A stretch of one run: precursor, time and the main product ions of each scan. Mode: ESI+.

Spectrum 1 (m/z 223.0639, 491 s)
**Top** 164.9214, 223.0646
**Mid** 80.9483, 141.9209

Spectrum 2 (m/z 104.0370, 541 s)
**Top** 58.0657, 60.0813, 62.9296
**High** 79.0545, 95.0496

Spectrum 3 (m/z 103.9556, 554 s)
**Top** 62.9296
**Mid** 58.0658, 61.0112

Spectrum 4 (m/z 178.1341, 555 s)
**Top** 178.1349
**Mid** 88.0219, 119.0492, 119.0857, 137.0964, 146.9615
**Low** 58.0658, 76.9816, 80.9398, 89.0474, 96.9467

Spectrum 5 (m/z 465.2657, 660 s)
**Top** 465.2652
**High** 210.1031
**Mid** 85.1102, 86.9000, 95.0493, 97.9991, 211.1093, 254.1544, 303.1506, 320.0680
**Low** 53.9492, 60.0774

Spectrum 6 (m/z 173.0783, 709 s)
**Top** 173.0792
**Low** 72.0447, 85.9941, 95.0852, 116.0706

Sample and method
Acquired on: Q Exactive
Study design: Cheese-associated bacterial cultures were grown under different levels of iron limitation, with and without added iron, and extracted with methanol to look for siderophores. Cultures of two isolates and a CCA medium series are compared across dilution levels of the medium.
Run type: standard
Treatment: iron added
Data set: Cheese culture extracts 20190516
MassIVE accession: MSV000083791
